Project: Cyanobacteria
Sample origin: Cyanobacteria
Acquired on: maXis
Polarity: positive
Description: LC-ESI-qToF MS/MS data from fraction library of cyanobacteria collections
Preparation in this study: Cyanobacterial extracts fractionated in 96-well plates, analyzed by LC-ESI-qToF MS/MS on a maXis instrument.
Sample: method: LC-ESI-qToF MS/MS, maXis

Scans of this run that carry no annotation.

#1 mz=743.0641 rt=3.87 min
    165.1295/871
    167.0641/832
    209.1566/1128
    255.0857/1485
    282.0484/990
    328.1773/1050
    329.1705/1030
    347.1274/891
    352.1889/812
    419.2330/1188
    437.1929/9999
    438.1935/1999
    439.2103/1188
    453.1673/1208
    633.7308/851
    676.5482/891
    677.7031/812
    741.2943/812

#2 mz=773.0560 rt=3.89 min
    243.9382/740
    247.1286/759
    258.9177/987
    301.1461/759
    333.1973/1025
    360.1821/740
    363.2103/759
    413.1951/987
    437.1931/9999
    438.1991/1992
    440.2031/816
    447.2297/816
    453.1678/1841
    455.1735/740
    456.1847/854
    588.1497/778
    654.4196/778
    771.3761/1138

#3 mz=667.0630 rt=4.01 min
    136.0432/666
    187.1544/679
    257.1907/525
    286.8346/602
    295.1389/590
    313.1763/615
    317.0556/564
    327.1499/577
    343.1555/564
    345.1672/9999
    346.1721/2397
    347.1819/2038
    362.9101/500
    431.2080/513
    442.3220/871
    528.1292/513
    585.2416/564
    607.9384/538

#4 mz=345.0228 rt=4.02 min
    121.0961/5424
    144.9983/5107
    150.1008/7660
    163.0698/5424
    181.0874/6913
    191.1051/9999
    217.1236/5214
    237.1716/5214
    261.0548/6489
    262.1075/5532
    265.1419/5107
    266.2010/7660
    267.1518/5424
    268.9309/6171
    286.3530/6913
    303.0836/5322
    328.2167/5639
    343.1997/5214

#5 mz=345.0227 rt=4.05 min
    133.1020/9999
    136.0568/5000
    149.0590/4480
    150.0970/6975
    153.1334/6145
    169.0301/5626
    173.0962/4893
    179.0834/4684
    183.1144/5208
    187.0731/4480
    189.1614/5728
    218.9871/5936
    227.1196/7601
    235.0371/5102
    247.1349/4684
    287.1723/4893
    329.8706/4684
    343.2118/5102

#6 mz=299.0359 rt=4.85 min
    135.0841/4746
    149.1014/4039
    159.9487/4243
    162.9755/7776
    181.0572/5151
    203.1046/4444
    207.1524/5555
    210.9625/5052
    219.2081/4444
    234.9030/4444
    240.9830/9999
    243.0407/4546
    251.2540/4141
    252.2013/4746
    253.0554/6466
    258.9979/4141
    281.0333/4546
    297.2410/4848

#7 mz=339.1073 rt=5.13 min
    135.0009/4428
    164.1164/4682
    218.9579/5314
    258.2715/4555
    259.2762/5820
    261.0907/5187
    261.1165/6327
    277.9789/5060
    280.1000/5314
    286.1482/6835
    293.9510/5187
    302.8382/4809
    306.9077/6073
    337.1081/4050
    337.1653/4555
    337.2272/9999

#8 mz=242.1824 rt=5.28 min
    123.0734/2560
    131.9702/2744
    145.9299/3047
    156.0586/3293
    159.9689/2621
    162.8922/2377
    162.9730/9999
    165.9727/3047
    180.9876/2744
    183.0068/2683
    183.0957/2256
    185.0399/3111
    188.0791/2744
    199.0351/3111
    203.1042/4084
    222.1056/3232
    240.1576/2804

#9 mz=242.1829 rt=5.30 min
    103.9017/2794
    109.1083/2794
    113.1365/2150
    134.9777/2150
    149.0211/2043
    162.9742/9999
    162.9988/2526
    163.9771/3171
    164.9792/2526
    180.9855/7200
    184.9236/2741
    199.9992/2635
    202.0196/2419
    203.0847/3600
    205.0322/2257
    220.9915/2473
    226.1608/2150
    229.8875/2150

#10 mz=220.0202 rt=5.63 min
    92.0512/3039
    102.9342/3164
    115.0541/5316
    128.0639/6583
    128.0824/3039
    134.9592/6327
    142.0682/6896
    143.0739/9999
    156.0087/3164
    158.9610/3227
    162.9726/6455
    165.0610/3291
    166.0572/3103
    167.0744/3672
    184.8963/3227
    199.0742/3480
    202.0875/3039
    204.0803/5505

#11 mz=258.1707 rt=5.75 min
    116.9683/5364
    134.9614/5796
    140.0349/9567
    161.1338/6376
    167.9553/6234
    178.9448/6666
    182.0063/5796
    202.1326/9999
    212.1126/8406
    226.1307/7394
    231.1838/5944
    239.1835/6086
    256.1356/7246
    256.2995/8406

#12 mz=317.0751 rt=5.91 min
    109.0999/1326
    123.0466/1101
    129.0708/1076
    131.0911/1276
    162.9763/1375
    167.1540/1126
    179.0859/1350
    209.1507/1150
    220.9351/1101
    223.8200/1126
    225.2247/1250
    233.9154/1175
    235.0557/1076
    246.1095/1600
    281.1865/1150
    281.2499/1076
    299.1670/1326
    315.2230/9999

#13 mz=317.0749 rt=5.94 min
    144.0628/1100
    145.1014/1151
    159.9688/1202
    215.1369/1074
    217.0328/1100
    235.0981/1202
    241.2133/1125
    258.9337/1100
    259.1803/1228
    260.1746/1176
    274.1820/1074
    274.8976/1074
    275.2046/1381
    278.1278/1176
    298.1456/1074
    315.1111/1100
    315.1562/1381
    315.2249/9999

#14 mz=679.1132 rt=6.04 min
    145.1017/694
    181.0628/678
    181.1164/710
    190.1046/1025
    211.1247/726
    287.1357/647
    292.9012/726
    318.2096/647
    323.0923/678
    346.1831/678
    351.1966/9999
    352.1986/2776
    353.1869/1136
    393.2344/742
    408.1943/788
    548.7840/647
    580.0744/710
    602.7450/647

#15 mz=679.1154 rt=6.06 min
    92.1163/562
    121.1008/660
    125.0932/599
    131.0891/660
    215.1344/562
    225.1296/538
    311.1834/648
    339.2010/660
    350.9006/611
    351.1966/9999
    352.2005/2544
    353.2036/1014
    355.2852/599
    399.0694/648
    432.8269/685
    442.9348/538
    565.7351/697
    631.4240/550

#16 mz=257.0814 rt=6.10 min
    133.0994/5999
    135.0847/5201
    143.0852/4701
    146.0719/4201
    154.1302/2799
    157.1020/4850
    159.1197/4350
    161.1316/6251
    171.1182/3301
    184.1220/2700
    198.1405/2549
    199.1489/4450
    201.1251/3301
    213.1644/9999
    215.1814/3801
    216.1960/2700
    219.0639/2900
    239.1768/7151

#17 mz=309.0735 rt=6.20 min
    110.0376/984
    120.0625/1030
    121.0615/3318
    122.0663/1144
    136.9178/1007
    140.1152/1007
    151.0789/1213
    165.0890/1121
    194.1273/2815
    222.9993/984
    229.0043/1053
    234.0283/961
    235.1308/9999
    249.1466/1831
    263.1595/3044
    264.1691/1190
    264.2097/1350
    266.0537/984

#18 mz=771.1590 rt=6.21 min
    156.1107/8569
    177.0941/7854
    226.1310/7318
    226.9559/7854
    248.2156/7854
    280.8432/7497
    301.1314/8748
    304.8294/8390
    402.1723/9105
    410.8642/7854
    432.8513/8569
    491.2743/8390
    496.3231/9463
    508.8162/9999
    583.3331/7497
    672.0624/7497
    685.3831/7675
    767.5162/9642

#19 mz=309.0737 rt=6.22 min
    109.0252/788
    109.1000/756
    113.8723/1012
    123.0556/916
    193.1227/916
    195.1360/788
    223.1092/756
    234.1195/820
    235.1307/9999
    236.1344/2219
    249.1427/1527
    263.1657/1189
    264.1641/1045
    266.9472/964
    268.2217/1576
    290.8945/788
    291.1926/1720
    307.1969/1366

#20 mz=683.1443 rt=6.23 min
    171.0650/5141
    244.8842/4659
    248.1999/4561
    257.1083/4853
    291.2001/5822
    301.1371/6694
    401.2402/9999
    402.2368/3980
    403.2187/5048
    407.2333/3882
    408.2340/4464
    410.2431/5433
    414.1506/4464
    421.2365/4464
    597.3271/3882
    662.4586/6406
    679.4921/4172
    680.5002/3980

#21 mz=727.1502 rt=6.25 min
    121.0722/4072
    127.0349/4072
    135.0054/3983
    165.1300/4515
    265.1681/4072
    299.1329/4602
    301.1395/9999
    311.1935/8055
    331.2275/4337
    333.2061/4160
    352.9812/4337
    447.2466/3983
    451.2585/4250
    528.8440/4602
    614.4149/4515
    673.3578/4602
    679.8395/3895
    691.8644/4780

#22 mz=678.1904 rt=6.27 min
    109.0647/6748
    134.0889/5876
    155.0680/5500
    174.1321/5751
    247.2080/7875
    256.9232/5500
    290.9487/6623
    306.9004/5751
    321.1556/7249
    353.2057/5626
    399.2087/6247
    401.2362/9999
    402.2361/8251
    403.9703/6998
    404.2478/5626
    475.3369/6873
    670.1080/5626
    675.3928/5997

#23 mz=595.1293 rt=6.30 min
    149.0988/3558
    155.0760/4028
    174.0847/3690
    193.0850/3424
    209.1566/3289
    222.1410/3355
    228.0954/3959
    297.1259/3759
    301.1418/5101
    315.1946/9999
    316.1962/5302
    317.1119/8325
    317.2044/8994
    318.2153/9796
    320.1184/3424
    436.2282/3489
    509.2691/6040
    592.6229/3289

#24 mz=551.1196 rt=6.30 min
    156.0708/4713
    194.0736/4830
    203.0336/5402
    243.2920/7589
    264.0963/4944
    271.1595/6095
    272.0769/4483
    276.1299/5863
    301.1409/4944
    311.1338/5174
    333.2263/4599
    343.1561/4830
    461.2231/5979
    465.2412/4944
    474.0402/5174
    525.9734/4599
    549.0673/4599
    549.2691/9999

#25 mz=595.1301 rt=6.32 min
    151.1154/1821
    195.1203/1821
    242.9071/1750
    286.3127/1679
    301.1406/3606
    305.1419/2001
    315.1931/9999
    316.1967/3500
    317.2097/6607
    318.2167/1857
    331.1718/1750
    377.1561/1893
    439.9022/1893
    482.0469/2106
    509.2741/3535
    589.4050/2284
    591.7654/1679
    592.4103/1750

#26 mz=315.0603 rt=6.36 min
    88.1145/5048
    149.0549/3981
    149.1327/3689
    174.0136/3981
    185.0963/4370
    195.1423/3883
    195.9132/4078
    199.1356/4951
    200.1498/4273
    235.0428/4659
    251.1984/7767
    252.2134/7572
    261.1672/4175
    269.2045/4562
    297.0431/3786
    298.9396/3591
    313.2039/6794
    313.2510/9999

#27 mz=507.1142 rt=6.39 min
    155.1175/5323
    156.0808/6753
    171.0768/5712
    207.1809/5974
    215.0910/5712
    223.0705/5323
    243.1173/9737
    259.1067/9999
    261.1226/5846
    262.0110/6492
    263.1075/6235
    309.1849/6235
    393.2100/8568
    403.1506/5846
    405.7965/6235
    421.2255/6363
    452.2018/6363
    504.8325/6492

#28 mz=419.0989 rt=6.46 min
    119.0876/4634
    149.0284/7805
    150.0289/5731
    156.0934/5854
    180.0998/5611
    197.0408/5245
    200.1007/4634
    209.0762/5245
    224.9683/6828
    225.1176/5365
    233.1159/4880
    253.0967/5488
    318.0532/6342
    335.8879/5245
    350.8981/9999
    417.1495/5000
    417.2024/7559
    417.2766/5977

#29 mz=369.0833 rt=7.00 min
    119.0858/6866
    133.0864/6568
    143.0356/7168
    143.0904/5823
    150.0586/8211
    154.0540/5969
    177.1260/6866
    214.9160/6568
    251.9368/6866
    292.9359/8659
    301.1385/6568
    303.2098/6271
    309.2037/9999
    323.2111/6417
    324.2854/7314
    341.2274/5823
    366.2679/8211
    367.2001/7616

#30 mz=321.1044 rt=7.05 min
    131.0835/7362
    141.1279/5000
    162.9711/5694
    176.0124/5417
    201.1778/5279
    208.9354/6109
    223.1155/5000
    241.0284/5138
    241.0686/5417
    259.7259/7221
    278.0687/5417
    282.8953/6391
    290.0943/6250
    300.9123/5973
    318.2168/5973
    319.1289/7362
    319.2216/9999
